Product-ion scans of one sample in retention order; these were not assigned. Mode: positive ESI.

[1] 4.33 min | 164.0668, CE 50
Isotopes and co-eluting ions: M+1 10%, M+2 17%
82.0144	168
100.0248	1000
105.0339	87
116.9664	55
118.0351	521

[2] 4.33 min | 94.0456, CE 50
71.0298	1000
80.0350	270

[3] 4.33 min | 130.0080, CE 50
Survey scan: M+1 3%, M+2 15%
55.9352	67
78.9976	143
88.9531	61
97.0080	1000
120.0238	217

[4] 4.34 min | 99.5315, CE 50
56.9655	243
57.0455	108
71.0498	63
72.9377	50
77.9994	69
87.0046	1000
88.0047	108
96.0098	125
97.0099	82

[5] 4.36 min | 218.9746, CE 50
218.1548	407
218.2113	1000
219.0478	675
219.1749	244
222.6474	409
222.6614	343
415.0784	193
472.0292	194
667.2146	199
1812.1521	211

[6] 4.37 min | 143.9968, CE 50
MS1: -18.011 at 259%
51.0216	108
60.0507	112
77.0575	134
84.9604	349
97.0082	388
120.0238	1000

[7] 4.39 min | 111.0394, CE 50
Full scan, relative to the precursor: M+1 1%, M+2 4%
77.9993	68
87.0046	1000
88.0048	279
96.0098	221
97.0099	277
100.0247	92
105.0037	154

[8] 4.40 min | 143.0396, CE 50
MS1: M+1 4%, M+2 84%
56.9430	375
72.9378	356
78.9976	57
90.9482	189
97.0080	429
113.9640	414
118.9676	157
120.0238	1000
131.9743	227
137.9982	97

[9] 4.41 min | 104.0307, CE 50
58.0659	190
62.9298	1000
97.0080	84

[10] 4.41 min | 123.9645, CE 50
81.0704	55
82.0144	183
96.0447	42
100.0248	1000
101.0253	158
118.0352	408
119.0358	64

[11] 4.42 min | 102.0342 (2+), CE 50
56.9655	1000
60.9584	115
60.9872	86
67.5105	333
70.0133	139
76.5158	148
78.9977	104
79.0185	988
88.0237	872
97.0080	256

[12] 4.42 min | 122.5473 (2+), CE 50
80.0500	76
82.0144	171
94.0657	133
100.0248	1000
118.0350	392
217.3283	387

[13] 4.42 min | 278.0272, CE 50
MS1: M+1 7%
56.9655	162
73.9920	81
84.9602	127
213.9848	93
231.9949	907
250.0055	1000
255.0117	40

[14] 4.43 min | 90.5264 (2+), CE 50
56.9655	1000
58.5053	69
67.5106	305
76.5158	203
79.0185	334
87.0046	144
88.0237	167
113.9640	95
131.9743	58

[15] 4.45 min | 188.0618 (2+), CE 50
55.9351	298
57.0706	361
90.9482	121
105.9351	70
123.9455	59
128.9507	54
213.9843	70
219.1262	168
231.9949	891
250.0056	1000

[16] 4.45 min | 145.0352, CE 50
62.9298	375
103.9560	45
121.9663	1000
122.0194	104

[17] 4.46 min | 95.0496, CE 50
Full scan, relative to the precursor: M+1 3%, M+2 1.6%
62.0245	47
67.0549	45
71.0298	1000
72.0285	138
80.0350	268
81.0339	42
95.0496	838

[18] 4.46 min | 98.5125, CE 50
56.9655	1000
87.0046	98

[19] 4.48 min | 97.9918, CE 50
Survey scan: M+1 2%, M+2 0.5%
56.9655	1000

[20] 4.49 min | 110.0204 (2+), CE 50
77.9994	65
86.0070	57
87.0046	1000
96.0098	145
98.5125	68
100.0248	66
105.0037	77
113.9640	181
131.9744	123
220.0448	49

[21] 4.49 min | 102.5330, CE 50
56.9655	1000
60.9585	88
70.0133	81
78.9977	56
79.0185	766
88.0237	671
97.0081	211
97.0289	42

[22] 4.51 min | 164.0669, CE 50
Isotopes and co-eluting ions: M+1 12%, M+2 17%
82.0143	131
100.0248	1000
105.0338	88
116.9665	90
118.0352	523
122.0194	40

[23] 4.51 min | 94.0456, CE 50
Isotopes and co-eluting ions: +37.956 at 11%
62.0246	41
71.0298	1000
80.0350	258

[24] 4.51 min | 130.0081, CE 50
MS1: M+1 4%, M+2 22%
55.9352	68
78.9977	162
88.9532	65
97.0081	1000
120.0238	204

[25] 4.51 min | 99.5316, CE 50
56.9655	228
57.0454	111
58.0659	49
71.0498	65
72.9378	52
77.9993	80
87.0046	1000
88.0048	68
96.0098	192
97.0100	60

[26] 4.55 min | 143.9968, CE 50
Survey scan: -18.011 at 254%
60.0230	64
60.9872	82
78.9975	171
84.9603	350
88.0764	145
97.0080	445
101.9502	72
119.9880	87
120.0238	1000
135.9037	59

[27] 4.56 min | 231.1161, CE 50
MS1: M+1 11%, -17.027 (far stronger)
51.9651	309
82.0657	356
84.9603	1000
95.0497	554
124.0871	773
134.9052	325
141.0004	497
148.0872	797
150.0622	278
207.9874	326

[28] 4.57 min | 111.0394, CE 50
87.0046	1000
88.0048	237
96.0098	147
97.0100	207
100.0248	45
105.0037	77

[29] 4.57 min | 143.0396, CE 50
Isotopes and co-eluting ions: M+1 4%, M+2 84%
56.9430	348
72.9378	369
78.9977	76
90.9483	169
97.0080	401
113.9640	421
118.9677	104
120.0238	1000
131.9743	256
137.9984	89

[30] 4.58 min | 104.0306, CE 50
58.0659	236
60.9585	85
62.9298	1000
81.0149	95
90.0201	41
97.0080	112

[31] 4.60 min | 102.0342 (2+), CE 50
56.9655	985
58.5053	92
60.9584	93
67.5106	285
70.0133	101
76.5157	212
78.9976	75
79.0185	1000
88.0237	833
97.0080	174

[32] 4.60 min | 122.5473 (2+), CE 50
79.0549	42
82.0144	198
94.0656	137
97.0080	40
100.0248	1000
118.0351	448
220.4110	128
220.4242	63

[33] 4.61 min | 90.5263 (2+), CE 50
56.9655	1000
58.5053	60
67.5106	350
76.5158	258
79.0185	289
87.0046	142
88.0237	230
113.9640	110
131.9744	53

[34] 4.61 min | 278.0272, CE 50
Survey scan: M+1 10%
56.9656	161
73.9919	44
84.9603	141
213.9849	85
219.0408	182
231.9951	812
250.0056	1000

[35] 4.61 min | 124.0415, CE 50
82.0144	193
100.0248	1000
101.0254	160
118.0351	435
119.0358	50
124.0395	202

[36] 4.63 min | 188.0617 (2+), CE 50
55.9352	250
57.0706	402
90.9482	130
105.9352	81
128.9510	60
134.5119	78
213.9848	68
219.1272	133
231.9950	987
250.0055	1000

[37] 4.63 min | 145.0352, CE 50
62.9298	374
103.9559	49
121.9663	1000
122.0194	125

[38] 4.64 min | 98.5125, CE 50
56.9655	1000
87.0046	103

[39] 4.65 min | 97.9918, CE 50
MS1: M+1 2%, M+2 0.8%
56.9655	1000

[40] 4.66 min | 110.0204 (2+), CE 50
67.0549	55
86.0068	84
87.0046	1000
96.0097	206
98.5124	82
100.0248	55
105.0036	79
113.9640	240
131.9742	169
217.6838	98

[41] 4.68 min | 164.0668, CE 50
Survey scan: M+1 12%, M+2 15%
82.0144	182
100.0248	1000
105.0340	74
116.9665	57
118.0352	508

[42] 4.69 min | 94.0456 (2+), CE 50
71.0297	1000
80.0350	340
82.5377	74
100.0247	41

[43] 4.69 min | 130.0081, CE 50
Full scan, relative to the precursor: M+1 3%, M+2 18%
55.9351	58
78.9977	142
88.9531	64
97.0081	1000
120.0238	225

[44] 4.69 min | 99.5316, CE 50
56.9655	296
57.0455	101
58.0658	64
71.0497	71
77.9993	74
87.0046	1000
96.0098	128
97.0100	47

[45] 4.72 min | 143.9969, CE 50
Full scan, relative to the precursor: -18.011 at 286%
60.9872	109
78.9976	113
84.9602	275
88.0761	110
97.0081	451
113.0836	70
118.9791	66
120.0238	1000

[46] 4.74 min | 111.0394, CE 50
87.0046	1000
88.0048	294
96.0098	193
97.0100	272
100.0247	67
105.0036	77

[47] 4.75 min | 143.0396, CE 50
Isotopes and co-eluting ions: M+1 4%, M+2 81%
56.9430	284
72.9378	433
78.9977	106
90.9483	193
97.0080	460
113.9640	399
118.9676	132
120.0238	1000
131.9743	214
137.9983	98

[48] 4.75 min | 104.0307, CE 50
58.0659	254
60.9585	81
62.9298	1000
81.0148	72
90.0201	51
97.0080	135

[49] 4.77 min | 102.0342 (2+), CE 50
56.9655	1000
58.5054	109
60.9585	95
67.5106	228
70.0132	112
76.5158	208
78.9976	86
79.0185	915
88.0237	759
97.0081	182

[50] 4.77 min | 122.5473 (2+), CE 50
82.0143	206
94.0656	149
100.0248	1000
107.0731	42
118.0351	378
214.6748	974

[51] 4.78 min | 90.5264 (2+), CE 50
56.9655	1000
58.5053	81
67.5105	307
76.5158	236
79.0185	264
87.0046	163
88.0236	262
113.9639	99
131.9744	56

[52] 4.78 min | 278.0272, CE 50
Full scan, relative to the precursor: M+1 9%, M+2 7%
56.9656	186
73.9919	53
84.9603	178
213.9837	109
221.2042	106
231.9950	952
250.0055	1000
255.0109	44
273.0222	41

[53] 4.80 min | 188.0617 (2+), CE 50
55.9351	149
57.0706	381
90.9483	85
105.9351	62
123.9455	54
134.5118	67
213.9846	95
220.4664	73
231.9949	858
250.0056	1000

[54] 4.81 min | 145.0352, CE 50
62.9298	391
103.9560	49
121.9663	1000
122.0194	96

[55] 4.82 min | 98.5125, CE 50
56.9655	1000
87.0046	84

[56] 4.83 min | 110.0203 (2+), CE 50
67.0549	52
77.9993	41
86.0069	63
87.0046	1000
96.0098	188
98.5124	96
100.0247	42
105.0036	57
113.9640	221
131.9744	142

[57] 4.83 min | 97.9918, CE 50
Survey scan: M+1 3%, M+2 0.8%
56.9655	1000

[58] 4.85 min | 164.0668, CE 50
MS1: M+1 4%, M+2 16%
82.0143	130
100.0247	1000
105.0337	64
116.9663	60
118.0351	439

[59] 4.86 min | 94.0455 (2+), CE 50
71.0297	1000
80.0350	384
82.5376	76
100.0248	43

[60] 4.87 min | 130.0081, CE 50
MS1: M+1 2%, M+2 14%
55.9352	46
78.9976	161
88.9531	59
97.0080	1000
120.0238	216

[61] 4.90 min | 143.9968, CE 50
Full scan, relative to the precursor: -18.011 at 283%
78.9976	119
84.9603	226
88.0762	108
97.0080	475
120.0237	1000

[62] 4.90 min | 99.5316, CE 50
56.9655	342
57.0455	106
58.0658	60
71.0498	93
72.9377	50
77.9993	102
87.0046	1000
88.0047	75
96.0098	137
97.0099	81

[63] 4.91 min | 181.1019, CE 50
56.9655	166
111.9687	82
133.0841	665
134.0903	1000
135.0966	228
181.1016	40

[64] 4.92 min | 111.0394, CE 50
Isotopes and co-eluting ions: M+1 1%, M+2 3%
77.9993	52
87.0046	1000
88.0047	193
96.0098	202
97.0099	196
105.0036	56

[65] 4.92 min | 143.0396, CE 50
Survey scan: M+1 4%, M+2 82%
56.9430	258
72.9378	289
78.9977	88
90.9482	147
97.0080	410
113.9639	345
118.9677	92
120.0237	1000
131.9742	188
137.9984	60

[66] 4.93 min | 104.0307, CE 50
58.0659	243
60.9584	70
62.9297	1000
81.0149	61
97.0080	120

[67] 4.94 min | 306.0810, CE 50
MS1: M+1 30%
56.9656	491
72.9604	216
84.9603	1000
102.9707	176
192.0640	93
210.0739	308
211.0809	105
223.0471	120
254.0638	208
272.0749	227

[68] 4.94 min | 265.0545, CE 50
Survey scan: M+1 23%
56.9655	689
72.9604	253
84.9603	1000
102.9706	157
196.0580	97
210.0738	285
211.0801	159
219.8987	212
223.0465	170
224.0532	108

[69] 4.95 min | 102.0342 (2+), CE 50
56.9655	964
58.5053	79
60.9584	83
67.5106	307
70.0132	129
76.5158	179
78.9977	71
79.0185	1000
88.0237	867
97.0081	146

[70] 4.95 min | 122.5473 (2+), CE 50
80.0500	42
82.0143	212
94.0655	163
97.0080	51
100.0248	1000
118.0351	321
216.9355	519

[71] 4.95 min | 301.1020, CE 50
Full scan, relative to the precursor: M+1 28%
56.9655	1000
72.9604	412
84.9603	127
197.0648	176
210.0738	176
211.0802	724
224.0531	516
229.0910	244
255.0698	234
273.0801	186

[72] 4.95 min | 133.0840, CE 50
90.9037	56
97.0080	33
99.0037	122
105.0671	25
105.0706	7
106.0734	40
108.9142	9
122.0194	175
133.0840	1000

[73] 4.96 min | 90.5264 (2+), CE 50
56.9655	1000
58.5053	54
67.5106	313
70.0132	55
76.5158	209
79.0185	289
87.0046	124
88.0237	183
113.9639	125
131.9742	49

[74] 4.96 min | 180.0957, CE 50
56.9655	103
132.0778	334
133.0840	1000
134.0903	439
135.0965	289

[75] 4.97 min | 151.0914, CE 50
56.9655	493
86.9933	360
100.0248	1000
105.0037	684
118.0352	478
122.0194	391
123.0967	587
128.0194	838
134.0903	369
151.0915	383

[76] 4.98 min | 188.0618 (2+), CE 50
55.9351	218
57.0706	394
90.9483	90
105.9352	55
123.9453	62
134.5116	67
217.0154	263
231.9950	809
250.0055	1000
255.0105	60

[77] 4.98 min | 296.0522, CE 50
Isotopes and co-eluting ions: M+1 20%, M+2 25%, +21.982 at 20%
56.9655	1000
72.9604	441
74.9315	286
84.9602	471
210.0744	285
211.0804	347
231.9955	502
250.0061	305
254.0629	357
273.0804	324

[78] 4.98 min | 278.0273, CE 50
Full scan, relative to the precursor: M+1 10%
56.9655	221
73.9920	77
84.9603	122
135.0966	91
136.1044	127
213.9845	82
220.1047	164
231.9950	927
250.0055	1000

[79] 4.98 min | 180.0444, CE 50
56.9655	199
132.0778	366
133.0840	1000
134.0903	444
135.0966	245

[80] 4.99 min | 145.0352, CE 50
62.9298	411
103.9559	48
121.9663	1000
122.0194	108

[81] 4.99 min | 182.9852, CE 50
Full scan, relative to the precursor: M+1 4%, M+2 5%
56.9430	139
72.9378	272
90.9482	172
93.0371	102
113.9640	1000
131.9743	467
134.0903	322
135.0936	311
135.0966	413
136.0997	99

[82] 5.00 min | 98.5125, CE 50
56.9655	1000
87.0046	77

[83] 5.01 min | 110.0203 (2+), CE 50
67.0549	45
77.9994	99
86.0069	67
87.0046	1000
96.0098	173
98.5125	77
100.0248	44
105.0036	52
113.9639	200
131.9743	124

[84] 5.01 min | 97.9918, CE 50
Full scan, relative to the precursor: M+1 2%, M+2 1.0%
56.9655	1000

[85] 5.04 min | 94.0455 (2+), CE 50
71.0297	1000
80.0350	396
82.5376	86

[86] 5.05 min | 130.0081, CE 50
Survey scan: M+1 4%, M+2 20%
55.9352	46
78.9976	141
88.9531	45
97.0080	1000
120.0238	213

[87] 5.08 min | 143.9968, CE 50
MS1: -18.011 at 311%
60.9513	72
60.9872	114
77.9651	68
78.9976	139
84.9604	446
88.0763	112
97.0080	431
102.0138	71
119.9605	101
120.0238	1000

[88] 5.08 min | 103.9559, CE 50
58.0659	324
58.9616	44
60.0451	49
60.9584	142
62.9297	1000
81.0148	96
90.0199	63
97.0081	187

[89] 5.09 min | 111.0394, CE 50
87.0046	1000
88.0047	200
96.0098	169
97.0100	213
105.0034	41

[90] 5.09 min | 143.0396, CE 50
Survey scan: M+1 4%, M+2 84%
56.9429	227
72.9378	293
78.9976	84
90.9482	146
97.0080	470
113.9639	400
118.9677	109
119.9877	76
120.0238	1000
131.9744	191

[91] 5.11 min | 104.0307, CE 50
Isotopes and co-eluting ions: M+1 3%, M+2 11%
58.0658	323
58.9616	45
60.9585	120
62.9297	1000
80.0163	47
81.0148	112
90.0201	72
97.0080	137

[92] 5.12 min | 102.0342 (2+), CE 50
56.9655	1000
58.5054	78
60.9583	61
67.5106	349
70.0132	140
76.5157	181
79.0185	950
88.0236	756
97.0080	116
97.0288	58

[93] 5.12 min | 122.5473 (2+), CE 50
82.0144	165
94.0656	96
100.0248	1000
105.0340	55
118.0351	335
199.5495	40
205.6560	49
219.8905	313

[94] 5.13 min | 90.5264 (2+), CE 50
56.9655	1000
58.5054	57
67.5106	353
70.0133	43
76.5158	197
79.0185	248
87.0046	143
88.0236	248
113.9640	108
131.9743	50

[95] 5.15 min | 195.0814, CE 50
58.0659	224
107.0495	82
135.0441	1000
136.0474	90
138.0661	49
195.0809	294

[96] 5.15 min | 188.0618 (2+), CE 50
55.9351	179
57.0707	354
90.9482	81
105.9351	69
128.9507	54
134.5118	69
213.9846	73
222.6654	53
231.9950	853
250.0056	1000

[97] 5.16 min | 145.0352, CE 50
62.9298	352
103.9560	47
121.9663	1000
122.0194	136

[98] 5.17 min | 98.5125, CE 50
56.9655	1000
87.0046	76

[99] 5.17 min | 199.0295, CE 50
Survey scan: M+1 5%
74.0971	138
74.9316	1000
95.0496	45
97.0080	78
106.9924	124
115.9578	76
125.0027	311
133.9681	69
151.9785	43
174.9849	95

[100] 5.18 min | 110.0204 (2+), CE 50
77.9994	58
86.0069	61
87.0046	1000
96.0098	172
98.5124	97
105.0035	45
113.9640	229
131.9744	153

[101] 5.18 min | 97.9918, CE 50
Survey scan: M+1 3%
56.9655	1000

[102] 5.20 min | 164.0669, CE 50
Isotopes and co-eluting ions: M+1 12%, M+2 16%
82.0144	129
100.0248	1000
105.0338	86
116.9664	76
118.0351	523

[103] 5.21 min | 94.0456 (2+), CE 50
71.0297	1000
80.0350	335
82.5377	84

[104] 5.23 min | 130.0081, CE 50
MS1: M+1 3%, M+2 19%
78.9976	136
88.9531	45
97.0080	1000
120.0238	205

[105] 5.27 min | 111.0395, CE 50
77.9994	46
87.0046	1000
88.0048	215
96.0098	148
97.0100	142

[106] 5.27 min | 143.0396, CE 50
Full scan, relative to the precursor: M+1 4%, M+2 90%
56.9430	269
72.9378	283
78.9978	88
90.9483	151
97.0081	416
113.9640	324
118.9676	134
120.0238	1000
131.9744	184
137.9984	57

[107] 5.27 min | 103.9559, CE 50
58.0659	350
60.0452	49
60.9583	116
62.9298	1000
80.0162	41
81.0148	97
90.0200	74
97.0080	119

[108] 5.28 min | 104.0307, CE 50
58.0659	390
60.0452	46
60.9585	139
62.9298	1000
81.0148	139
90.0201	64
97.0080	207

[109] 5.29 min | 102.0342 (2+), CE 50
56.9656	929
58.5053	118
60.9584	65
67.5106	273
70.0133	122
76.5158	188
79.0185	1000
88.0237	686
97.0080	110
97.0289	57

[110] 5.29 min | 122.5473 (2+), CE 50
82.0143	171
89.8524	42
94.0656	115
97.0079	43
100.0247	1000
105.0337	42
118.0352	447
152.3386	41
219.8933	302

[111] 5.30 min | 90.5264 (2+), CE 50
56.9655	1000
58.5053	61
67.5106	268
72.0813	41
76.5158	245
79.0185	255
87.0046	114
88.0237	206
113.9640	70
131.9743	76

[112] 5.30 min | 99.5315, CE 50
56.9655	344
57.0455	122
58.0659	54
71.0498	83
72.9378	51
77.9993	52
87.0046	1000
88.0047	77
96.0098	186
97.0100	52

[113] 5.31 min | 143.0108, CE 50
56.9430	237
72.9378	318
78.9977	106
90.9482	137
97.0081	454
113.9639	341
118.9676	164
120.0238	1000
131.9743	198
137.9983	59

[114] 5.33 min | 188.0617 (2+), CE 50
55.9352	161
57.0706	316
90.9483	67
105.9353	63
128.9510	65
134.5120	60
213.9848	57
220.0952	82
231.9950	849
250.0056	1000

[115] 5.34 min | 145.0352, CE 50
62.9298	380
103.9560	48
121.9663	1000
122.0194	157

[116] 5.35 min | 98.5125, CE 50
56.9655	1000
87.0046	57

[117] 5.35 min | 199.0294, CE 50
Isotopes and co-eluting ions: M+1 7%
74.0971	135
74.9316	1000
97.0080	86
106.9923	92
115.9577	92
125.0027	303
133.9680	94
174.9850	73

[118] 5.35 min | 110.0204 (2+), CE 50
77.9993	54
86.0070	62
87.0046	1000
96.0098	146
98.5125	88
113.9640	230
131.9743	115

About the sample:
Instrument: Thermo Q Exactive HF hybrid Orbitrap
Run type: pooled QC
Sample: material: Phytoplankton
Dataset: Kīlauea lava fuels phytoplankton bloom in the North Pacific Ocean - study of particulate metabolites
